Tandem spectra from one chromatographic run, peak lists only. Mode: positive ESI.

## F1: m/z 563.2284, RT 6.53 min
Peak m/z	RelativeIntensity
70.0654	333
86.0973	333
102.0559	333
136.0425	333
163.0697	333
186.0575	333
189.0849	333
199.0682	333
203.0694	333
204.0819	333
213.0865	333
217.0846	666
222.0948	333
240.1261	333
254.1125	999
261.0498	333
288.1184	333
292.1205	333
304.0789	666
310.1369	333
326.0735	333
355.1583	333
361.1366	333
375.1485	333
409.1604	999
416.2316	666
545.1726	666
545.2776	666

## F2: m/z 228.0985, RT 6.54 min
Peak m/z	RelativeIntensity
41.0444	49
55.0594	74
56.0608	74
60.0824	49
83.0899	167
84.0933	74
86.1039	49
90.9988	293
100.1148	782
101.1198	999
104.1105	336
109.0089	98
116.0804	49
122.0990	49
128.0741	49
150.0712	157
164.1123	49
168.0821	98
210.1164	74

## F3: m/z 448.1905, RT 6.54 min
Peak m/z	RelativeIntensity
71.0937	333
72.0829	333
74.0650	333
85.1028	666
87.0991	333
114.0620	333
116.0380	333
127.0314	666
129.0987	333
131.0443	333
149.0229	999
150.0213	333
157.0661	333
158.0857	666
165.0154	333
165.1328	333
168.0620	333
169.0929	333
176.0969	333
184.0657	666
185.0584	333
186.0519	333
202.0735	333
217.0847	666
299.1201	999
343.1485	666
370.1519	666
430.1741	666

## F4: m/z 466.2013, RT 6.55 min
Peak m/z	RelativeIntensity
104.0704	72
134.0600	72
135.0462	90
136.0754	54
162.0593	72
180.0668	141
181.0506	90
203.0795	54
221.0908	72
222.0781	54
239.1017	125
240.1263	72
247.1075	72
255.1285	54
257.1075	90
265.1162	72
281.1108	54
283.1289	54
284.1158	54
299.1152	54
307.1228	54
319.1454	54
325.1380	315
343.1511	999
361.1609	296
412.1650	72
430.1800	127
448.1844	203

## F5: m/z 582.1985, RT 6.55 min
Peak m/z	RelativeIntensity
130.1002	7
406.1418	7
518.2733	14
564.1859	7
580.4128	7
582.1949	999

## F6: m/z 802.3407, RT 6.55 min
Peak m/z	RelativeIntensity
242.0551	69
325.0696	34
396.1868	34
561.2092	34
564.1693	34
582.1983	999
587.2410	34
655.1956	34
681.9847	34
742.2526	34
784.2985	34
785.3181	34
799.8292	34

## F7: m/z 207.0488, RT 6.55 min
Peak m/z	RelativeIntensity
46.0700	500
73.0526	500
81.0783	428
82.0657	428
84.0843	428
85.0276	500
88.0419	428
91.0565	428
97.0315	428
99.0700	428
101.0831	428
104.9625	428
106.0639	500
122.0835	428
125.0294	428
128.0391	428
129.0716	428
133.0240	428
147.0771	999
148.1066	428
149.0504	500
151.0229	428
162.0843	428
162.9837	428
179.0894	428
189.0734	428
191.0126	999

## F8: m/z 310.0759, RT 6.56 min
Peak m/z	RelativeIntensity
70.0678	999
85.0302	166
98.0599	106
101.0647	40
116.0743	216
126.0560	166
127.0409	44
141.0175	40
167.1179	40
181.1338	32
213.1215	496

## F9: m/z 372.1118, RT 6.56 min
Peak m/z	RelativeIntensity
69.0365	35
70.0689	58
73.0309	35
83.0873	35
85.0302	35
97.0315	65
99.0490	47
100.1162	100
111.0460	76
114.0950	161
115.0396	173
125.0263	128
128.0709	177
133.0515	76
143.0372	126
161.0447	136
182.1546	154
189.0386	266
210.1470	999
211.1545	182
213.1276	47
227.1749	251
228.1545	286
244.2090	35
245.1916	58
337.2184	94
338.2177	47
355.2327	47

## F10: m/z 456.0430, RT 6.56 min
Peak m/z	RelativeIntensity
100.0768	400
127.0868	400
138.0248	999
155.0805	400
176.0391	400
182.1470	200
184.0294	400
199.1516	200
202.0715	200
203.1476	400
209.1662	200
210.1450	400
211.1402	400
212.1277	200
215.0934	200
225.1419	200
226.1234	200
227.1071	200
228.1566	200
241.1159	200
242.1316	200
243.0859	200
337.2158	400
341.1340	400
401.1531	400
419.1642	400
438.3266	400
439.1891	400

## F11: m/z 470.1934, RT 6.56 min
Peak m/z	RelativeIntensity
185.0986	163
426.2049	127
435.3221	179
453.3370	999

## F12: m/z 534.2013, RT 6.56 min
Peak m/z	RelativeIntensity
59.0607	256
128.0725	64
139.0238	64
140.0330	64
147.1197	64
154.0567	64
156.0585	64
185.0947	64
190.0698	64
199.0703	128
200.0590	256
210.1409	64
217.0847	128
241.1355	64
249.1063	64
258.1067	999
259.0987	128
263.0632	64
277.1034	128
426.1962	128
435.3308	128
453.3310	522
470.1436	128
470.2502	128
475.1570	128
480.0707	128
516.1831	128
517.1573	128

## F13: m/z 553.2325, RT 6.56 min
Peak m/z	RelativeIntensity
98.0613	93
134.0845	93
135.0462	186
188.0757	93
189.1005	93
196.1035	93
200.0649	93
204.0901	93
212.0867	93
221.1054	93
226.0854	93
240.0871	93
257.1143	93
258.1089	371
259.0807	93
270.0908	93
283.0485	93
310.1594	93
311.1600	93
331.1455	93
355.1426	371
359.1341	279
373.1563	999
377.1547	186
391.1736	371
437.0830	186
447.1290	186
534.1976	590

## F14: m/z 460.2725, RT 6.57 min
Peak m/z	RelativeIntensity
84.0804	500
102.0560	500
129.1067	500
147.1197	500
173.0907	500
183.0566	500
184.0676	500
201.0859	999
210.1144	500
227.0818	500
240.1198	500
241.1072	500
242.1863	500
243.1298	500
260.2129	500
269.1033	500
273.0922	500
276.1405	500
331.2376	500
345.1742	500
370.1087	500
370.2277	500
388.1555	500
397.0488	500
399.1966	500
410.1790	500
416.1230	500
442.2661	999

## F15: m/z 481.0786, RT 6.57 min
Peak m/z	RelativeIntensity
114.0890	101
124.0884	101
126.0608	101
143.0742	101
147.0771	203
175.0133	101
208.0297	101
211.0647	101
219.0936	101
224.1057	101
225.0892	101
226.1150	203
235.0341	304
244.2222	101
245.2071	101
257.1121	101
267.1106	101
277.0847	101
280.0328	101
281.0967	101
283.0367	101
327.0743	746
366.1937	203
389.0337	405
436.1493	203
437.2271	203
463.2131	203
481.0720	999

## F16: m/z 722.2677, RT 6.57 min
Peak m/z	RelativeIntensity
126.0592	144
153.0642	144
197.1005	287
204.0941	144
211.1035	431
229.1128	287
232.1111	144
247.1186	144
248.1159	287
253.0833	287
259.0897	999
262.1319	144
277.1057	287
289.0999	719
296.1334	144
327.0692	287
389.0476	144
437.2006	144
446.1786	287
453.0200	144
465.1962	144
476.1501	287
479.2183	144
481.0782	144
481.2261	144
490.1546	144
494.1731	287
704.2448	719

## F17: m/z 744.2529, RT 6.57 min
Peak m/z	RelativeIntensity
129.0540	999
229.1213	500
259.0920	500
262.1251	500
275.1209	500
276.1311	500
355.0580	500
429.0761	500
476.1409	999
486.1680	999
518.1966	500
541.2362	500
542.2142	500
590.0743	428
591.1843	500
592.2064	428
597.2578	428
600.3389	428
629.1865	500
657.7520	999
669.2882	500
677.2553	500
684.4200	500
704.2783	999
708.3005	500
722.2965	999
726.2334	999
727.3586	999

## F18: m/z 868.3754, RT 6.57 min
Peak m/z	RelativeIntensity
438.1826	55
455.2150	137
512.2637	55
608.2218	199
743.8193	82
744.3138	191
833.3301	110
834.3243	136
851.3445	999

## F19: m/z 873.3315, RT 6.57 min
Peak m/z	RelativeIntensity
275.1233	280
438.1943	280
453.1216	140
455.2120	140
512.2541	140
551.1775	140
608.2045	140
657.7484	140
668.7648	140
722.3871	120
725.2454	120
734.3792	120
735.1334	120
739.1089	120
744.8162	120
745.3110	120
793.2655	140
828.2711	140
833.3098	140
834.2999	419
851.3363	999
855.2935	140
855.3962	140
856.2513	140
868.4455	280
868.7479	140
868.8804	140
870.6210	140

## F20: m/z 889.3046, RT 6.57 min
Peak m/z	RelativeIntensity
484.0602	44
643.2866	44
691.2234	44
723.3355	88
724.2731	38
724.9275	38
727.7149	38
729.9684	38
733.8576	38
739.3535	38
741.2614	38
742.1302	44
743.2637	38
744.3138	38
758.4118	38
763.5521	38
765.7632	38
769.0994	38
774.1349	44
807.3543	44
853.2275	44
865.3837	44
871.2182	44
871.3385	132
872.7203	44
873.1605	44
873.3099	999
886.5197	44

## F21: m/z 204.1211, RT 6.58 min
Peak m/z	RelativeIntensity
43.0204	86
55.0595	490
60.0900	172
68.0488	86
69.0774	86
70.0702	172
71.0523	86
83.0003	172
84.0019	172
85.0354	86
88.0394	86
95.0553	86
96.0526	86
98.0656	86
99.0519	172
100.0769	86
102.0121	172
102.9710	172
109.0354	86
112.0093	172
114.0966	172
127.0426	999
127.1646	86
138.0613	86
140.0847	86
142.0860	86
144.0762	86
145.0596	172

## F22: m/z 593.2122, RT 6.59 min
Peak m/z	RelativeIntensity
137.0477	207
163.0448	34
182.0391	34
184.1211	34
185.0968	34
190.0758	34
204.0622	34
231.0954	102
249.1132	34
292.0873	34
299.8183	34
333.1460	34
368.1327	68
390.1573	34
395.1194	34
400.1605	34
431.1748	34
436.1878	136
447.1620	68
472.1877	34
520.3008	34
534.1656	34
549.2365	34
558.0781	34
575.1608	34
575.2686	68
591.3522	34
593.2126	999

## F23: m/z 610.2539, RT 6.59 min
Peak m/z	RelativeIntensity
70.0690	38
137.0444	38
147.0704	38
170.0794	115
175.0822	38
180.0594	38
186.0731	38
188.0932	77
196.0957	77
218.0633	38
220.0892	77
221.0826	153
227.0713	38
239.1084	38
267.0052	38
281.0475	220
295.1019	77
355.0688	999
363.1723	77
373.1566	338
391.1711	274
415.0462	115
465.2996	77
489.0449	77
574.2343	115
592.2513	77
593.2092	153
593.3256	77

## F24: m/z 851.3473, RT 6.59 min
Peak m/z	RelativeIntensity
221.0826	60
230.1159	60
241.1117	60
281.0569	60
301.1410	120
315.0917	60
355.0661	180
373.1702	120
391.1433	120
397.1471	60
438.1740	60
455.2243	240
461.1470	60
494.1828	60
512.2291	180
551.2109	120
566.2244	60
608.2222	299
610.1819	120
610.3173	120
666.2928	60
677.2485	60
771.2800	60
806.3370	60
815.2441	60
833.3632	240
834.3127	180
851.3452	999

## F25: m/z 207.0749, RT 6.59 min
Peak m/z	RelativeIntensity
44.0151	285
44.9872	285
46.0710	333
57.0351	285
69.0564	285
74.0541	285
79.0615	333
81.0480	666
83.0771	285
84.0509	285
89.0457	285
91.0552	285
100.0839	285
100.9405	285
101.0945	333
104.9770	285
108.0852	285
109.1044	285
110.0326	285
117.0652	285
118.0388	285
119.0685	285
120.0827	333
121.0826	285
131.0670	285
133.0192	999
149.0299	333
191.0030	666

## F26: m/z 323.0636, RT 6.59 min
Peak m/z	RelativeIntensity
81.0354	327
122.0727	162
123.0825	366
128.0408	38
141.0494	97
156.0587	52
185.0414	84
202.0657	999

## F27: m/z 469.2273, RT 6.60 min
Peak m/z	RelativeIntensity
81.0354	51
122.0727	51
123.0809	157
127.0537	51
129.1052	51
130.0891	51
179.1554	51
180.0990	25
183.0948	25
185.0395	51
195.1327	51
202.0637	578
210.1431	51
211.1752	51
226.1448	51
227.1815	51
280.1271	51
283.1410	76
323.1295	51
337.2057	51
372.1936	51
425.2311	51
427.2300	51
433.3134	51
451.1498	51
451.3170	127
452.3117	51
469.2242	999

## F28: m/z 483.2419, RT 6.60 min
Peak m/z	RelativeIntensity
70.0290	9
97.0288	28
186.0827	9
202.0657	19
204.0903	19
208.1089	9
210.1533	28
227.1815	9
228.1505	9
237.0269	9
239.0280	9
241.1554	9
242.1362	28
250.1523	9
261.0956	9
294.1467	38
312.1551	28
360.1551	19
372.1800	19
391.0183	19
396.2039	19
437.2362	19
439.2395	19
441.2268	47
465.2208	19
466.1397	19
469.2182	76
483.2385	999

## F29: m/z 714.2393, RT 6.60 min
Peak m/z	RelativeIntensity
134.0797	16
185.0586	16
230.1053	16
234.0808	16
261.1433	16
313.1415	16
323.1295	33
327.1610	33
352.1541	16
380.1575	49
382.9353	16
398.1671	16
438.1888	16
455.2213	16
456.2173	16
464.2393	16
469.1908	16
495.1892	16
513.3555	33
552.2672	33
572.1585	16
618.3142	16
632.1619	16
634.2235	16
679.3419	16
696.2354	16
702.2814	16
714.2300	999

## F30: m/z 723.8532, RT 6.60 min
Peak m/z	RelativeIntensity
70.0690	229
175.1231	153
212.1094	153
244.1346	306
255.0950	153
273.1133	153
284.1279	153
358.1737	153
423.1992	382
424.1856	153
455.2183	520
456.2443	153
462.2129	306
463.2104	229
480.2282	229
481.2141	229
512.2449	229
513.2282	153
551.2538	153
559.2572	153
569.2546	153
627.2779	153
670.2961	153
688.3120	153
689.2893	229
706.3016	380
707.3028	459
714.2450	999

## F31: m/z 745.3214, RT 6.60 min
Peak m/z	RelativeIntensity
723.3247	14
724.3303	39
745.3154	999

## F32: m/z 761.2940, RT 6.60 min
Peak m/z	RelativeIntensity
745.3115	999
761.2828	465

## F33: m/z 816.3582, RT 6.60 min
Peak m/z	RelativeIntensity
380.1411	58
437.2127	86
477.2120	58
534.2370	58
563.2355	58
577.2589	58
591.2394	239
617.2629	58
638.2643	58
688.2788	58
717.3354	58
727.2909	58
745.3154	299
761.2828	999
788.3422	86
798.3284	86

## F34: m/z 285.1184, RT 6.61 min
Peak m/z	RelativeIntensity
55.0584	136
56.0492	136
58.0681	136
59.0650	545
71.0534	136
72.0841	136
84.0908	272
88.1145	545
100.1092	136
109.0456	136
110.0723	545
111.0475	272
112.0523	136
120.0534	136
124.0744	136
128.0757	136
130.0874	272
136.0672	136
141.1127	136
156.0832	136
170.0298	136
170.1600	999
177.0736	136
184.0772	136
195.1483	136
198.1554	409
225.0576	136
240.1720	272

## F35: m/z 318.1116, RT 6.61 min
Peak m/z	RelativeIntensity
59.0618	333
60.0573	333
70.0666	666
74.0601	333
84.0856	333
85.0704	666
87.0493	333
116.0729	666
121.0424	333
127.0346	999
128.0757	666
139.0354	333
142.0524	333
144.0727	333
147.0652	333
155.0631	333
157.0309	333
158.0910	999
159.0590	333
164.0601	333
167.0580	333
168.0748	333
174.0887	666
192.1018	666
197.0867	666
219.1144	999
256.1711	666
300.0931	666

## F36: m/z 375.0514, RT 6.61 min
Peak m/z	RelativeIntensity
84.0843	999
104.1062	666
105.1123	999
114.0950	999
130.0906	666
136.0770	666
147.1163	666
157.0591	333
163.0752	333
176.0913	333
177.1053	333
181.0109	333
183.0776	333
184.0733	333
196.1370	666
198.9951	333
201.1218	333
202.0596	333
209.1318	333
210.1552	333
211.1403	333
212.1523	333
213.1215	333
226.1066	333
258.1609	666
312.2244	666
357.1689	666
370.1574	666

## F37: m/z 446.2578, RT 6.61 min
Peak m/z	RelativeIntensity
46.0662	666
70.0678	666
84.0830	666
86.1000	999
102.0589	333
129.1083	999
152.0575	666
168.0275	333
172.0238	333
184.0791	666
185.0795	333
187.0769	333
196.0976	333
198.1040	333
201.1138	333
202.0576	666
204.1283	333
213.0374	333
217.1221	333
218.1524	666
229.1129	333
266.0346	999
284.0353	999
300.1491	666
317.2178	666
365.1994	666
383.1661	666
428.1684	666

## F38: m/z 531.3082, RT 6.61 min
Peak m/z	RelativeIntensity
70.0690	333
85.1015	999
127.0362	333
129.0508	333
130.0970	666
147.1146	666
156.0744	333
169.1313	666
188.0912	333
197.1321	666
199.1061	333
202.0715	333
227.1093	333
240.0936	333
249.1152	333
255.1465	666
258.1135	333
268.0531	333
282.0848	333
284.0401	333
285.1519	333
291.0769	333
343.2319	666
356.2134	666
415.1977	666
446.1490	666
446.2648	666
486.3354	666

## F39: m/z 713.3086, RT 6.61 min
Peak m/z	RelativeIntensity
189.0986	500
211.1689	500
227.1135	500
232.1154	999
234.0936	500
244.1344	500
361.1583	999
371.0042	500
380.1573	500
388.1058	999
452.1769	500
455.2240	999
487.1973	500
531.1620	999
531.2915	999
551.2336	500
553.1390	500
563.2219	500
591.2356	500
621.1650	999
649.2992	500
663.2887	500
666.3032	500
667.2757	500
669.2919	999
695.1749	500
696.3351	999
702.3107	999

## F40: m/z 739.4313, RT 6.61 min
Peak m/z	RelativeIntensity
134.0829	162
182.0542	81
196.0838	81
199.0585	81
216.1004	243
240.0828	81
258.1429	81
266.0484	81
277.1339	81
330.1414	243
331.1431	81
332.1078	81
348.1490	324
349.1619	162
355.1401	243
356.1604	162
373.1564	916
373.3519	81
374.1588	999
376.1593	81
391.1653	823
392.1638	588
434.1970	81
591.2561	81
702.2697	81
703.2644	162
720.3001	162
721.2659	162

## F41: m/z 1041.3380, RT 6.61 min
Peak m/z	RelativeIntensity
223.1034	326
241.1116	163
259.1328	163
305.1166	326
323.1268	999
349.1435	163
355.1454	326
356.1153	163
373.1455	163
374.1696	163
391.1709	163
392.1665	326
481.2138	163
495.1451	163
513.1674	163
607.1930	163
671.1873	490
689.1782	163
713.6851	163
721.2697	163
738.3069	163
739.2504	326
739.3727	163
739.8275	163
769.2359	163
959.2979	163
1023.3114	653
1024.3411	163

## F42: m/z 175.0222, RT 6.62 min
Peak m/z	RelativeIntensity
41.0417	37
56.0534	37
57.0404	37
58.0670	37
60.0595	268
61.0305	37
68.0545	75
69.0365	75
70.0690	999
71.0748	112
72.0817	75
83.0617	37
84.0521	75
87.0453	37
88.0789	37
96.0622	37
97.0578	37
98.0697	37
100.0839	37
111.0549	37
112.0389	37
114.0605	37
115.0652	112
116.0774	75
128.0455	37
129.0764	37
130.1018	75
160.0939	37

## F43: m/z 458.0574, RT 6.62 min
Peak m/z	RelativeIntensity
70.0690	182
114.0935	182
126.0277	182
136.0066	182
173.0945	182
179.0387	182
184.0714	182
186.0117	91
197.1005	91
198.1218	91
200.0491	91
202.0676	182
204.0319	999
208.1088	91
210.1470	274
213.1236	274
255.1375	182
284.0424	182
286.1471	182
323.1950	182
326.0510	182
343.1668	182
356.2293	182
361.1903	182
387.1817	182
399.1995	182
440.0378	832
440.1734	182

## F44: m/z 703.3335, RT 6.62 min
Peak m/z	RelativeIntensity
160.0992	12
171.0428	12
175.1155	12
187.1019	14
204.0400	27
313.1090	27
326.0560	14
326.1931	14
343.1408	14
413.1443	27
423.1267	14
427.1339	14
440.0466	14
440.2972	27
458.2543	27
460.1544	12
475.2674	41
485.5950	12
609.2690	14
623.2085	27
668.2780	14
673.3005	27
685.1740	14
685.3138	14
686.2448	14
701.1121	14
701.2906	14
703.3240	999

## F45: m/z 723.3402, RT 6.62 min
Peak m/z	RelativeIntensity
423.1961	6
455.2270	17
462.2066	9
480.2064	23
569.2576	7
703.3278	8
705.3118	8
706.3049	9
723.3318	999

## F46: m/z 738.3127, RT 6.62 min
Peak m/z	RelativeIntensity
348.1517	66
373.1591	149
391.1709	312
723.3394	999

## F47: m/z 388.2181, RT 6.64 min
Peak m/z	RelativeIntensity
70.0677	265
71.0865	132
84.0868	132
86.0634	132
101.0745	534
111.0504	199
112.0850	132
114.0589	410
126.0907	132
127.0297	132
129.0555	999
130.0985	132
147.1162	265
190.1027	132
198.1533	199
202.0694	199
208.1188	199
210.1469	199
214.1175	132
220.0951	132
225.1629	132
226.1487	265
235.0339	132
239.1451	132
257.1570	331
258.1472	265
353.1987	199
370.2275	199

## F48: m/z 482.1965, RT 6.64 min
Peak m/z	RelativeIntensity
89.0628	936
109.0676	151
110.0693	151
120.0671	151
133.0888	227
135.0462	151
158.0891	151
177.1127	151
180.0686	151
181.0543	151
186.0691	151
196.1014	302
202.0654	378
220.0243	151
221.0823	151
248.0826	151
256.0832	151
258.0998	151
268.1082	151
283.1761	227
329.0518	151
341.1339	999
359.1393	907
377.1518	302
438.1941	151
446.1695	302
464.1993	151
465.0505	151

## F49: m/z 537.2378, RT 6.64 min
Peak m/z	RelativeIntensity
70.0654	72
73.0489	72
147.0651	109
148.0672	72
173.0906	145
191.1018	293
201.0918	145
203.1015	109
231.1037	72
281.0471	210
282.0516	309
284.1204	72
302.1437	72
320.1426	449
325.1303	72
341.0067	72
342.0195	72
343.1483	340
359.1393	72
361.1634	109
373.1670	181
391.1762	999
416.0368	282
433.1900	145
482.2869	109
483.2039	109
504.1062	109
537.2450	509

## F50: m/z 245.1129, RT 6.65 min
Peak m/z	RelativeIntensity
70.0666	999
82.0684	44
83.0515	35
100.0783	790
101.0634	53
111.0446	96
114.0906	85
200.1307	144

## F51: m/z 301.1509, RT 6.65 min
Peak m/z	RelativeIntensity
58.0681	268
102.0930	999

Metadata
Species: Haliotis discus hannai
Acquired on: ABI Sciex 5600 TripleTOF
Treatment: 31 °C acute heat for 3 hours
Acclimation: 30 °C for 62 days
Material: hepatopancreas
Method: positive ion mode, HILIC
Run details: chromatography: HILIC; Acquity UPLC BEH Amide (100 x 2.1mm, 1.7µm); heat exposure: group H exposure to 31°C for 3hours
Data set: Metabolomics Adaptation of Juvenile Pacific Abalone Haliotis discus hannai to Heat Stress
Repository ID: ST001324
